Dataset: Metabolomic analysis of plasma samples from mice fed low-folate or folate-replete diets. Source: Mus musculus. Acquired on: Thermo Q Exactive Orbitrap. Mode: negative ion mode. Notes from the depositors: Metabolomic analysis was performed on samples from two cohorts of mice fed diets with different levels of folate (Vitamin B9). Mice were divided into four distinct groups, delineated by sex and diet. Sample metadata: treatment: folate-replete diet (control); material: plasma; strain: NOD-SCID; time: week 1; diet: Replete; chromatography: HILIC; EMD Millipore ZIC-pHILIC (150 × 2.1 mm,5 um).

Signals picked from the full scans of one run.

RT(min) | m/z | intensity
1.77 | 223.171 | 3.5e6
1.77 | 291.070 | 1.6e6
1.79 | 248.080 | 3.1e6
1.79 | 629.332 | 2.3e6
1.79 | 271.228 | 2.1e6
1.79 | 848.604 | 1.0e6
1.79 | 223.134 | 7.9e5
1.79 | 221.155 | 7.4e5
1.79 | 213.186 | 6.7e5
1.79 | 367.286 | 5.5e5
1.81 | 199.171 | 8.4e6
1.81 | 94.981 | 3.0e6
1.81 | 241.181 | 1.7e6
1.81 | 269.212 | 1.0e6
1.81 | 607.347 | 1.0e6
1.83 | 197.155 | 2.3e6
1.83 | 239.166 | 2.1e6
1.83 | 291.125 | 1.9e6
1.83 | 195.139 | 1.5e6
1.83 | 619.292 | 1.0e6
1.83 | 438.272 | 8.9e5
1.83 | 329.170 | 8.5e5
1.83 | 483.252 | 6.3e5
1.85 | 524.279 | 2.2e6
1.85 | 185.155 | 1.4e6
1.85 | 579.392 | 1.3e6
1.85 | 477.282 | 8.7e5
1.85 | 522.357 | 7.9e5
1.85 | 339.255 | 7.7e5
1.85 | 193.091 | 7.2e5
1.85 | 209.119 | 7.0e5
1.85 | 481.314 | 6.1e5
1.85 | 241.072 | 6.0e5
1.85 | 243.197 | 5.6e5
1.87 | 584.359 | 1.6e7
1.87 | 253.145 | 1.8e6
1.87 | 213.150 | 1.1e6
1.87 | 252.161 | 6.6e5
1.87 | 251.166 | 6.6e5
1.87 | 215.166 | 6.0e5
1.87 | 240.161 | 5.7e5
1.89 | 580.327 | 3.4e7
1.89 | 582.343 | 1.8e7
1.89 | 604.327 | 1.3e7
1.89 | 433.237 | 8.8e6
1.89 | 171.139 | 7.8e6
1.89 | 628.329 | 5.5e6
1.89 | 437.268 | 3.9e6
1.89 | 500.279 | 3.1e6
1.89 | 457.237 | 2.3e6
1.89 | 183.139 | 2.0e6
1.89 | 478.295 | 1.5e6
1.89 | 518.326 | 1.4e6
1.89 | 193.124 | 1.3e6
1.89 | 461.268 | 1.2e6
1.89 | 463.284 | 1.1e6
1.89 | 481.236 | 9.1e5
1.89 | 542.326 | 9.0e5
1.89 | 250.145 | 8.2e5
1.89 | 152.996 | 7.9e5
1.89 | 602.311 | 7.7e5
1.91 | 556.328 | 3.7e7
1.91 | 409.237 | 9.5e6
1.91 | 435.253 | 6.2e6
1.91 | 476.279 | 3.0e6
1.91 | 606.343 | 2.8e6
1.91 | 498.290 | 2.8e6
1.91 | 452.279 | 2.4e6
1.91 | 459.252 | 2.2e6
1.91 | 480.310 | 1.7e6
1.91 | 494.326 | 1.7e6
1.91 | 460.259 | 1.2e6
1.91 | 185.119 | 9.0e5
1.91 | 520.342 | 8.2e5
1.91 | 464.278 | 7.6e5
1.91 | 407.221 | 7.0e5
1.93 | 157.124 | 1.8e7
1.93 | 169.124 | 2.6e6
1.93 | 165.041 | 1.2e6
1.93 | 226.145 | 1.1e6
1.93 | 488.279 | 6.4e5
1.93 | 187.134 | 6.2e5
1.95 | 359.191 | 1.2e6
1.95 | 270.208 | 7.9e5
1.95 | 167.108 | 6.8e5
1.97 | 554.312 | 2.2e6
1.97 | 325.239 | 5.5e5
1.98 | 165.092 | 6.4e6
1.98 | 222.114 | 7.7e5
1.98 | 221.082 | 6.0e5
2.00 | 245.049 | 2.9e6
2.02 | 143.108 | 1.2e7
2.02 | 375.185 | 1.0e6
2.02 | 155.108 | 9.8e5
2.04 | 307.065 | 1.6e6
2.04 | 311.223 | 1.1e6
2.06 | 200.130 | 1.6e6
2.06 | 309.208 | 1.3e6
2.06 | 154.100 | 5.6e5
2.08 | 242.177 | 2.5e7
2.08 | 198.114 | 3.1e6
2.08 | 321.138 | 1.4e6
2.10 | 391.286 | 3.4e6
2.10 | 405.265 | 1.4e6
2.10 | 305.143 | 1.0e6
2.10 | 297.208 | 6.6e5
2.12 | 129.092 | 1.3e7
2.12 | 514.285 | 6.0e6
2.12 | 295.192 | 1.2e6
2.12 | 358.170 | 8.4e5
2.12 | 285.207 | 8.0e5
2.14 | 187.007 | 1.9e6
2.14 | 141.092 | 1.3e6
2.14 | 319.123 | 1.2e6
2.14 | 171.103 | 9.0e5
2.14 | 159.103 | 6.1e5
2.16 | 283.192 | 3.0e6
2.16 | 281.176 | 2.6e6
2.16 | 228.161 | 2.4e6
2.16 | 237.125 | 1.8e6
2.16 | 378.242 | 1.0e6
2.16 | 303.128 | 1.0e6
2.16 | 293.176 | 8.5e5
2.16 | 377.271 | 8.1e5
2.16 | 237.186 | 7.1e5
2.16 | 271.192 | 6.4e5
2.16 | 297.171 | 6.2e5
2.18 | 129.056 | 1.5e7
2.18 | 115.077 | 1.2e7
2.18 | 407.281 | 1.2e7
2.18 | 300.182 | 6.4e6
2.18 | 241.145 | 3.2e6
2.18 | 257.176 | 3.1e6
2.18 | 267.160 | 2.3e6
2.18 | 269.176 | 2.1e6
2.18 | 309.102 | 2.0e6
2.18 | 172.098 | 1.5e6
2.18 | 255.161 | 1.3e6
2.18 | 293.107 | 1.2e6
2.18 | 223.171 | 1.1e6
2.18 | 267.124 | 1.1e6
2.18 | 128.085 | 9.7e5
2.18 | 443.157 | 9.7e5
2.18 | 214.145 | 7.3e5
2.18 | 273.171 | 7.0e5
2.18 | 134.085 | 5.8e5
2.18 | 153.020 | 5.3e5
2.20 | 216.088 | 8.7e6
2.20 | 128.036 | 2.5e6
2.20 | 236.093 | 9.0e5
2.20 | 298.167 | 5.6e5
2.23 | 206.083 | 3.7e6
2.23 | 321.148 | 8.0e5
2.37 | 172.992 | 2.9e6
2.47 | 172.992 | 2.0e7
2.55 | 91.022 | 1.0e6
2.68 | 192.067 | 3.6e6
2.70 | 253.018 | 7.8e5
2.72 | 131.072 | 6.5e5
2.78 | 173.987 | 5.6e5
2.82 | 115.040 | 3.4e6
2.86 | 202.072 | 1.5e6
2.86 | 156.030 | 7.9e5
2.88 | 166.055 | 2.8e6
2.88 | 188.987 | 1.8e6
2.90 | 101.061 | 1.0e6
2.92 | 178.051 | 1.2e6
2.98 | 166.055 | 2.8e6
3.00 | 125.036 | 8.1e5
3.02 | 178.051 | 1.5e6
3.02 | 190.055 | 1.2e6
3.08 | 217.018 | 1.4e6
3.10 | 121.030 | 3.4e6
3.12 | 166.055 | 2.9e6
3.18 | 245.093 | 7.3e5
3.20 | 203.998 | 5.0e6
3.22 | 117.056 | 8.0e5
3.24 | 94.981 | 3.4e6
3.26 | 166.055 | 2.9e6
3.34 | 166.055 | 2.9e6
3.46 | 202.051 | 3.9e6
3.48 | 124.992 | 2.3e6
3.64 | 87.045 | 8.4e5
3.66 | 111.020 | 5.7e5
3.78 | 172.958 | 5.8e5
3.80 | 227.998 | 5.8e5
3.92 | 279.996 | 1.3e6
3.94 | 261.044 | 1.1e6
4.00 | 79.957 | 6.2e5
4.02 | 94.981 | 3.8e6
4.03 | 204.067 | 5.0e6
4.07 | 212.003 | 8.1e7
4.07 | 446.994 | 9.6e5
4.07 | 79.957 | 8.0e5
4.15 | 179.035 | 2.7e6
4.21 | 166.055 | 3.2e6
4.23 | 222.077 | 9.9e5
4.27 | 148.907 | 5.3e5
4.29 | 103.040 | 1.7e6
4.29 | 146.909 | 1.2e6
4.29 | 128.035 | 9.9e5
4.33 | 87.009 | 2.1e6
4.37 | 87.009 | 2.9e6
4.41 | 94.981 | 3.7e6
4.41 | 166.055 | 3.1e6
4.43 | 87.009 | 4.1e6
4.43 | 214.018 | 9.8e5
4.59 | 128.036 | 4.2e6
4.65 | 218.104 | 4.8e6
4.65 | 128.036 | 4.4e6
4.65 | 166.055 | 3.1e6
4.65 | 174.077 | 7.8e5
4.65 | 110.976 | 5.9e5
4.69 | 112.052 | 9.3e5
4.73 | 164.072 | 9.8e5
4.85 | 166.018 | 6.8e5
4.92 | 174.099 | 4.4e6
4.94 | 166.055 | 3.1e6
4.96 | 164.072 | 1.6e7
5.00 | 111.020 | 1.4e6
5.02 | 408.142 | 1.0e6
5.02 | 147.045 | 8.4e5
5.02 | 243.063 | 7.4e5
5.02 | 82.954 | 6.5e5
5.04 | 164.072 | 1.8e7
5.04 | 174.099 | 7.0e6
5.06 | 166.018 | 5.8e6
5.06 | 123.902 | 5.9e5
5.06 | 173.096 | 5.6e5
5.10 | 338.038 | 6.2e5
5.12 | 181.051 | 3.9e6
5.12 | 245.078 | 9.0e5
5.16 | 166.054 | 3.1e6
5.22 | 196.029 | 1.4e6
5.26 | 166.055 | 3.2e6
5.30 | 94.981 | 3.8e6
5.30 | 172.958 | 8.2e5
5.34 | 91.040 | 9.2e5
5.38 | 103.040 | 1.9e6
5.40 | 154.948 | 5.4e5
5.46 | 89.025 | 1.6e6
5.56 | 134.865 | 6.6e5
5.58 | 89.024 | 6.2e7
5.58 | 94.981 | 3.9e6
5.58 | 131.091 | 1.4e6
5.59 | 132.868 | 1.0e6
5.59 | 170.997 | 6.1e5
5.63 | 89.021 | 9.4e5
5.63 | 123.902 | 7.7e5
5.65 | 214.833 | 6.9e5
5.65 | 212.835 | 5.6e5
5.69 | 166.055 | 3.6e6
5.69 | 131.091 | 2.3e6
5.69 | 348.953 | 7.3e5
5.69 | 193.072 | 5.6e5
5.71 | 130.087 | 3.4e7
5.71 | 192.998 | 8.8e5
5.71 | 223.799 | 8.5e5
5.71 | 221.801 | 6.3e5
5.73 | 270.976 | 6.5e6
5.73 | 137.105 | 5.1e6
5.73 | 269.979 | 1.8e6
5.73 | 287.990 | 6.9e5
5.73 | 271.975 | 6.8e5
5.75 | 114.936 | 9.2e5
5.77 | 187.042 | 1.0e8
5.77 | 186.046 | 2.5e7
5.77 | 221.013 | 4.0e6
5.77 | 115.021 | 1.3e6
5.77 | 366.964 | 5.3e5
5.79 | 87.009 | 9.5e5
5.81 | 89.024 | 3.3e8
5.81 | 288.986 | 2.8e6
5.81 | 187.048 | 8.9e5
5.85 | 201.058 | 1.1e6
5.85 | 187.051 | 6.2e5
5.86 | 89.047 | 1.3e6
5.90 | 103.040 | 2.7e6
5.92 | 90.028 | 5.4e6
5.92 | 94.981 | 3.8e6
5.94 | 203.835 | 7.1e5
6.02 | 166.055 | 3.5e6
6.12 | 89.025 | 1.4e7
6.16 | 137.105 | 4.6e6
6.20 | 267.074 | 5.7e6
6.20 | 148.044 | 6.3e5
6.21 | 135.031 | 1.2e6
6.23 | 132.868 | 1.3e6
6.25 | 196.073 | 1.3e6
6.29 | 129.039 | 9.5e5
6.31 | 132.868 | 1.4e6
6.31 | 119.035 | 6.9e5
6.37 | 128.036 | 2.1e7
6.37 | 302.001 | 1.1e6
6.37 | 155.010 | 8.8e5
6.37 | 354.108 | 5.6e5
6.39 | 148.044 | 4.6e6
6.39 | 111.020 | 7.5e5
6.39 | 134.049 | 6.2e5
6.41 | 154.058 | 2.0e6
6.43 | 203.083 | 4.3e7
6.43 | 89.025 | 4.3e6
6.43 | 414.171 | 1.1e6
6.43 | 885.556 | 7.3e5
6.43 | 407.173 | 7.0e5
6.45 | 166.055 | 2.8e6
6.45 | 429.155 | 1.7e6
6.45 | 116.051 | 1.2e6
6.45 | 139.052 | 6.3e5
6.47 | 377.049 | 3.1e6
6.49 | 225.065 | 1.0e6
6.53 | 166.055 | 3.0e6
6.64 | 132.868 | 1.1e6
6.64 | 139.007 | 6.0e5
6.66 | 163.062 | 2.3e6
6.68 | 187.073 | 1.4e6
6.78 | 119.035 | 1.9e6
6.82 | 146.046 | 1.1e6
6.84 | 124.992 | 3.1e7
6.84 | 163.061 | 2.6e7
6.84 | 327.130 | 2.3e6
6.84 | 223.028 | 7.1e5
6.90 | 137.036 | 3.2e6
6.92 | 189.041 | 1.7e6
6.96 | 243.063 | 8.6e6
6.98 | 153.031 | 7.8e5
6.98 | 146.083 | 5.4e5
7.00 | 166.055 | 3.5e6
7.00 | 172.958 | 1.7e6
7.04 | 205.833 | 9.1e5
7.04 | 203.835 | 8.0e5
7.06 | 221.067 | 1.6e6
7.06 | 154.948 | 1.0e6
7.07 | 172.958 | 2.0e6
7.13 | 166.055 | 3.4e6
7.13 | 132.868 | 1.3e6
7.13 | 134.865 | 1.1e6
7.13 | 259.130 | 1.1e6
7.13 | 170.997 | 6.4e5
7.13 | 105.936 | 5.4e5
7.19 | 132.868 | 1.3e6
7.21 | 116.072 | 2.1e7
7.21 | 122.086 | 1.5e6
7.21 | 117.075 | 1.2e6
7.25 | 151.026 | 1.2e7
7.25 | 194.869 | 9.4e5
7.25 | 196.867 | 8.8e5
7.25 | 364.982 | 5.5e5
7.27 | 94.981 | 4.0e6
7.27 | 129.020 | 7.7e5
7.31 | 191.020 | 7.5e5
7.39 | 282.085 | 5.9e5
7.41 | 152.996 | 3.1e6
7.49 | 114.056 | 7.4e6
7.49 | 120.070 | 1.5e6
7.51 | 166.055 | 3.2e6
7.59 | 187.109 | 5.5e5
7.70 | 180.067 | 2.1e7
7.70 | 354.033 | 2.7e6
7.70 | 391.155 | 8.3e5
7.70 | 168.078 | 6.6e5
7.70 | 364.060 | 6.2e5
7.72 | 190.094 | 5.4e6
7.72 | 383.123 | 2.1e6
7.72 | 202.049 | 9.4e5
7.72 | 393.150 | 9.3e5
7.76 | 105.019 | 7.1e5
7.76 | 149.046 | 6.2e5
7.88 | 166.055 | 2.8e6
7.94 | 219.051 | 2.1e6
7.98 | 101.025 | 5.6e5
8.04 | 277.087 | 7.9e5
8.08 | 94.981 | 4.0e6
8.08 | 361.008 | 1.9e6
8.08 | 215.033 | 8.0e5
8.10 | 367.106 | 2.2e7
8.10 | 366.110 | 5.6e6
8.10 | 179.057 | 9.3e5
8.10 | 116.072 | 5.4e5
8.12 | 283.030 | 2.0e6
8.12 | 323.080 | 8.5e5
8.12 | 113.025 | 7.6e5
8.17 | 173.093 | 8.3e5
8.25 | 164.039 | 1.1e6
8.33 | 94.981 | 4.0e6
8.33 | 245.115 | 5.5e5
8.35 | 167.021 | 3.3e7
8.35 | 335.050 | 1.2e7
8.35 | 189.003 | 5.9e5
8.39 | 169.850 | 7.4e5
8.41 | 245.043 | 1.7e6
8.43 | 222.765 | 7.5e5
8.43 | 165.041 | 6.9e5
8.43 | 224.763 | 5.9e5
8.45 | 132.868 | 2.9e6
8.45 | 123.902 | 1.5e6
8.45 | 176.818 | 1.3e6
8.45 | 323.080 | 9.0e5
8.45 | 239.004 | 5.4e5
8.47 | 135.030 | 1.2e7
